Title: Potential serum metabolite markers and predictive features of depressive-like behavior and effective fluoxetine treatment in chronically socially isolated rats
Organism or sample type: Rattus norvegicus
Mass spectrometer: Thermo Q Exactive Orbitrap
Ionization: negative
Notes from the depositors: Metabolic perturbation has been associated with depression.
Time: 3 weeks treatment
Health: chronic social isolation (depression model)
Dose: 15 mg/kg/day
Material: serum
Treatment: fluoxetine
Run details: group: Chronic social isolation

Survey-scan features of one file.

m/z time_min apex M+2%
289.973 10.87 1.8e5 -
173.963 10.87 1.3e5 -
159.078 10.87 1.1e5 -
332.146 10.87 1.1e5 -
754.825 10.87 1.0e5 -
132.869 10.87 8.9e4 -
95.977 10.87 8.8e4 -
759.414 10.87 6.2e4 -
241.974 10.87 6.0e4 -
201.958 10.87 4.4e4 -
140.987 10.87 3.7e4 -
134.896 10.87 3.5e4 -
82.954 10.87 3.1e4 -
229.953 10.87 2.9e4 -
246.978 10.87 2.6e4 -
293.176 10.87 2.4e4 -
112.017 10.87 1.9e4 -
162.983 10.87 1.9e4 -
110.026 10.87 1.6e4 -
245.972 10.87 1.6e4 -
174.964 10.87 1.6e4 -
173.083 10.87 1.6e4 -
568.362 10.87 1.1e4 -
245.125 10.92 4.8e5 -
89.022 10.92 3.8e5 -
115.053 10.92 1.3e5 -
315.093 10.92 7.6e4 -
171.948 10.92 7.0e4 -
293.049 10.92 4.9e4 -
290.065 10.92 4.8e4 -
236.078 10.92 3.5e4 -
198.072 10.92 3.4e4 -
100.005 10.92 1.9e4 -
251.077 10.92 1.9e4 -
203.937 10.92 1.8e4 -
187.043 10.92 1.6e4 -
86.025 10.92 1.4e4 -
123.010 10.92 1.3e4 -
77.016 10.92 1.2e4 -
149.046 10.98 3.7e5 -
231.932 10.98 3.3e5 -
235.926 10.98 2.3e5 -
133.015 10.98 2.2e5 -
132.068 10.98 2.1e5 -
134.866 10.98 2.1e5 -
190.929 10.98 1.8e5 -
196.075 10.98 1.2e5 -
136.864 10.98 1.0e5 -
250.130 10.98 9.3e4 -
254.016 10.98 8.0e4 -
274.091 10.98 5.3e4 -
187.943 10.98 4.8e4 -
232.932 10.98 3.2e4 -
144.031 10.98 3.0e4 -
174.957 10.98 2.4e4 -
183.005 10.98 2.2e4 -
131.047 10.98 2.1e4 -
148.045 10.98 1.9e4 -
94.973 10.98 1.9e4 -
99.046 10.98 1.8e4 -
134.001 10.98 1.6e4 -
159.870 10.98 9.3e3 -
61.988 11.03 1.9e5 -
73.971 11.03 1.2e5 -
247.043 11.03 8.9e4 -
221.013 11.03 7.6e4 -
220.008 11.03 3.7e4 -
93.010 11.03 3.6e4 -
86.000 11.08 2.0e5 -
201.039 11.08 1.9e5 -
203.018 11.08 1.1e5 -
100.935 11.14 3.5e5 -
144.925 11.14 2.3e5 -
115.922 11.14 1.7e5 -
112.955 11.19 4.8e5 -
112.980 11.19 4.8e5 -
127.002 11.19 4.2e5 -
84.991 11.19 3.9e5 -
316.963 11.19 3.8e5 -
238.932 11.19 2.8e5 -
374.906 11.19 2.7e5 -
646.857 11.19 1.8e5 -
154.997 11.19 1.6e5 -
170.945 11.19 1.5e5 -
68.995 11.19 1.4e5 -
308.916 11.19 1.2e5 -
142.997 11.19 7.0e4 -
69.212 11.19 5.2e4 -
316.967 11.25 4.5e5 -
248.974 11.25 4.5e5 -
113.019 11.25 4.0e5 -
384.956 11.25 3.5e5 -
306.919 11.25 3.4e5 -
104.955 11.25 3.3e5 -
632.924 11.25 2.8e5 -
452.956 11.25 2.8e5 -
248.971 11.25 2.2e5 -
520.951 11.25 2.2e5 -
113.234 11.25 1.4e5 -
108.008 11.25 1.2e5 -
74.025 11.30 5.3e5 -
829.387 11.30 5.3e5 -
123.063 11.30 3.1e5 -
780.885 11.30 2.6e5 -
814.878 11.30 2.5e5 -
442.894 11.30 2.5e5 -
79.239 11.30 2.2e5 -
316.973 11.30 1.8e5 -
698.389 11.30 1.7e5 -
112.974 11.30 1.7e5 -
588.849 11.30 1.7e5 -
848.872 11.30 1.3e5 -
713.395 11.30 1.3e5 -
180.909 11.30 7.2e4 -
65.547 11.30 6.6e4 -
726.877 11.36 6.0e5 -
360.974 11.36 5.9e5 -
554.904 11.36 5.7e5 -
428.961 11.36 4.7e5 -
496.949 11.36 4.3e5 -
84.991 11.36 4.2e5 -
262.976 11.36 4.1e5 -
835.899 11.36 3.2e5 -
746.889 11.36 2.5e5 -
678.901 11.36 2.2e5 -
644.906 11.36 2.1e5 -
578.869 11.36 1.9e5 -
65.434 11.36 1.8e5 -
862.853 11.36 1.8e5 -
692.383 11.36 1.7e5 -
96.236 11.36 1.7e5 -
130.089 11.36 1.7e5 -
555.406 11.36 1.6e5 -
171.028 11.36 1.2e5 -
130.231 11.36 1.2e5 -
116.073 11.36 1.1e5 -
444.891 11.36 9.8e4 -
248.950 11.41 3.8e5 -
733.915 11.41 3.1e5 -
112.979 11.41 2.2e5 -
732.383 11.41 2.2e5 -
766.376 11.41 2.2e5 -
112.996 11.41 2.1e5 -
62.241 11.41 2.0e5 -
194.989 11.41 1.9e5 -
68.995 11.41 1.6e5 -
664.394 11.41 1.6e5 -
802.403 11.41 1.5e5 -
867.857 11.41 1.4e5 -
874.864 11.41 1.3e5 -
384.902 11.41 1.2e5 -
630.401 11.41 1.1e5 -
147.228 11.41 1.1e5 -
467.941 11.41 1.1e5 -
607.978 11.41 9.6e4 -
512.877 11.41 7.8e4 -
112.969 11.41 7.6e4 -
164.073 11.41 6.2e4 -
112.962 11.41 5.9e4 -
95.653 11.41 5.7e4 -
112.993 11.46 3.9e5 -
112.955 11.46 3.6e5 -
799.869 11.46 3.6e5 -
209.067 11.46 2.4e5 -
112.976 11.46 1.5e5 -
387.943 11.46 1.3e5 -
208.055 11.46 1.0e5 -
88.013 11.46 7.5e4 -
113.005 11.46 6.9e4 -
782.832 11.46 6.1e4 -
80.544 11.52 6.0e5 -
827.356 11.52 5.8e5 -
697.887 11.52 5.8e5 -
765.874 11.52 5.7e5 -
663.893 11.52 5.4e5 -
738.888 11.52 5.4e5 -
861.350 11.52 4.8e5 -
806.876 11.52 3.5e5 -
88.099 11.52 3.2e5 -
833.862 11.52 3.0e5 -
894.841 11.52 2.8e5 -
712.893 11.52 2.6e5 -
719.859 11.52 2.0e5 -
76.767 11.52 1.9e5 -
117.057 11.52 1.7e5 -
112.997 11.52 1.4e5 -
671.905 11.52 1.1e5 -
753.853 11.52 1.0e5 -
617.878 11.52 9.8e4 -
659.894 11.52 9.2e4 -
248.940 11.52 8.7e4 -
76.766 11.52 7.3e4 -
164.224 11.52 7.3e4 -
181.221 11.52 6.2e4 -
84.320 11.52 5.8e4 -
731.881 11.57 5.3e5 -
629.900 11.57 4.3e5 -
564.937 11.57 3.4e5 -
595.906 11.57 2.1e5 -
768.898 11.57 1.9e5 -
69.212 11.57 1.8e5 -
84.321 11.57 1.5e5 -
834.363 11.57 1.3e5 -
610.911 11.57 1.2e5 -
651.871 11.57 1.1e5 -
685.865 11.57 1.1e5 -
72.988 11.57 1.0e5 -
376.904 11.57 1.0e5 -
714.845 11.57 1.0e5 -
724.807 11.57 8.8e4 -
65.547 11.57 8.1e4 -
113.011 11.57 7.7e4 -
719.900 11.62 1.7e5 -
700.912 11.62 1.5e5 -
89.003 11.62 9.5e4 -
144.047 11.62 6.5e4 -
88.099 11.68 2.2e5 -
462.878 11.68 1.4e5 -
203.018 11.73 6.5e4 -
113.001 11.79 1.9e5 -
394.890 11.79 1.8e5 -
455.102 11.79 8.1e4 -
112.053 11.84 5.3e4 -
89.016 11.84 4.9e4 -
326.903 11.89 8.2e4 -
325.063 11.95 2.2e5 -
125.019 11.95 2.1e5 -
393.050 11.95 1.9e5 -
461.037 11.95 1.4e5 -
338.995 11.95 1.2e5 -
125.026 11.95 3.9e4 -
325.125 12.00 4.3e5 -
214.047 12.00 3.4e5 -
125.037 12.00 2.5e5 -
109.042 12.00 2.2e5 -
205.018 12.00 2.1e5 -
176.057 12.00 1.2e5 -
72.993 12.00 8.9e4 -
148.045 12.00 6.3e4 -
178.052 12.00 5.9e4 -
98.026 12.00 4.8e4 -
86.025 12.00 4.3e4 -
116.037 12.00 4.3e4 -
82.030 12.00 2.6e4 -
230.040 12.06 2.5e5 -
86.000 12.06 2.1e5 -
198.024 12.06 8.4e4 -
138.032 12.06 3.4e4 -
232.026 12.11 5.6e5 -
149.995 12.11 5.5e5 -
387.114 12.11 2.2e5 -
89.047 12.11 1.0e5 -
263.038 12.11 7.1e4 -
258.916 12.11 5.4e4 -
73.030 12.11 4.7e4 -
140.036 12.11 3.0e4 -
205.036 12.11 2.9e4 -
216.049 12.17 5.8e5 -
193.036 12.17 5.6e5 -
272.086 12.17 4.0e5 -
267.021 12.17 2.8e5 -
307.998 12.17 2.2e5 -
299.097 12.17 1.4e5 -
243.060 12.17 1.2e5 -
261.022 12.17 1.1e5 -
375.985 12.17 8.9e4 -
89.034 12.17 7.4e4 -
189.006 12.17 7.2e4 -
96.010 12.17 6.9e4 -
211.002 12.17 6.2e4 -
102.021 12.17 2.2e4 -
221.031 12.17 1.6e4 -
77.015 12.17 1.4e4 -
138.029 12.17 8.4e3 -
148.063 12.22 5.9e5 -
145.099 12.22 5.4e5 -
284.099 12.22 3.8e5 -
189.014 12.22 2.7e5 -
72.009 12.22 2.4e5 -
61.988 12.22 2.3e5 -
199.970 12.22 2.1e5 -
176.031 12.22 2.0e5 -
133.015 12.22 1.5e5 -
161.995 12.22 1.4e5 -
132.044 12.22 1.3e5 -
196.055 12.22 1.2e5 -
171.042 12.22 1.0e5 -
203.960 12.22 1.0e5 -
262.054 12.22 8.9e4 -
95.026 12.22 8.7e4 -
201.089 12.22 7.3e4 -
171.078 12.22 6.8e4 -
111.021 12.22 5.7e4 -
175.026 12.22 3.8e4 -
275.086 12.22 3.7e4 -
98.950 12.22 2.0e4 -
89.002 12.27 9.7e4 -
159.031 12.27 1.9e4 -
247.094 12.33 2.3e5 -
132.869 12.33 1.8e5 -
200.018 12.33 1.4e5 -
222.000 12.33 9.2e4 -
205.028 12.33 5.5e4 -
269.076 12.33 4.6e4 -
115.005 12.33 3.8e4 -
250.093 12.33 3.7e4 -
217.030 12.33 9.0e3 -
89.022 12.38 4.1e5 -
73.971 12.38 1.1e5 -
128.961 12.38 1.0e5 -
173.069 12.38 8.7e4 -
89.048 12.38 8.1e4 -
219.099 12.38 6.9e4 -
112.984 12.38 4.1e4 -
176.021 12.38 3.8e4 -
324.093 12.38 1.8e4 -
183.005 12.38 1.7e4 -
160.062 12.38 1.6e4 -
204.048 12.38 1.1e4 -
293.049 12.38 8.1e3 -
129.057 12.44 3.4e5 -
307.115 12.44 1.2e5 -
452.923 12.44 3.1e4 -
360.974 12.44 2.1e4 -
428.961 12.44 2.0e4 -
218.964 12.44 1.8e4 -
98.908 12.44 1.7e4 -
394.890 12.44 1.5e4 -
180.879 12.44 1.4e4 -
238.932 12.44 9.7e3 -
162.078 12.49 2.0e5 -
146.984 12.49 5.5e4 -
230.065 12.49 1.9e4 -
238.950 12.49 1.2e4 -
160.023 12.49 1.1e4 -
164.036 12.49 7.9e3 -
201.039 12.55 4.3e5 -
227.104 12.55 2.9e5 -
129.977 12.55 9.4e4 -
92.929 12.55 1.4e4 -
240.947 12.55 1.0e4 -
163.909 12.55 8.7e3 -
277.054 12.55 8.5e3 -
174.003 12.60 3.5e5 -
134.866 12.60 2.8e5 -
269.088 12.60 2.6e5 -
136.864 12.60 1.2e5 -
89.034 12.60 7.0e4 -
247.043 12.60 4.2e4 -
400.112 12.60 3.6e4 -
300.193 12.60 3.5e4 -
858.458 12.60 2.9e4 -
281.108 12.60 2.8e4 -
280.028 12.60 2.7e4 -
307.064 12.60 2.0e4 -
199.023 12.60 1.3e4 -
112.005 12.60 7.5e3 -
185.057 12.66 4.9e5 -
129.057 12.66 3.3e5 -
91.029 12.66 3.2e5 -
225.050 12.66 2.8e5 -
141.068 12.66 9.3e4 -
66.010 12.66 8.2e4 -
251.077 12.66 3.4e4 -
267.072 12.66 2.1e4 -
111.010 12.66 1.8e4 -
166.015 12.66 1.4e4 -
89.022 12.71 4.0e5 -
126.937 12.71 2.6e5 -
212.063 12.71 6.5e4 -
243.968 12.71 4.6e4 -
129.020 12.71 4.6e4 -
361.022 12.71 2.7e4 -
229.953 12.71 2.5e4 -
378.241 12.71 1.8e4 -
171.104 12.71 1.6e4 -
191.057 12.71 1.5e4 -
186.046 12.71 1.3e4 -
564.330 12.71 1.3e4 -
124.016 12.71 9.6e3 -
294.179 12.71 8.5e3 -
175.087 12.77 2.8e5 -
133.015 12.77 2.3e5 -
149.046 12.77 2.2e5 -
132.081 12.77 2.2e5 -
175.073 12.77 2.0e5 -
157.063 12.77 1.9e5 -
237.084 12.77 1.8e5 -
210.066 12.77 1.7e5 -
147.031 12.77 1.4e5 -
310.063 12.77 1.2e5 -
220.094 12.77 1.2e5 -
320.018 12.77 1.1e5 -
221.013 12.77 1.0e5 -
264.120 12.77 1.0e5 -
114.057 12.77 9.9e4 -
439.153 12.77 9.1e4 -
232.047 12.77 8.0e4 -
633.208 12.77 7.9e4 -
286.102 12.77 7.2e4 -
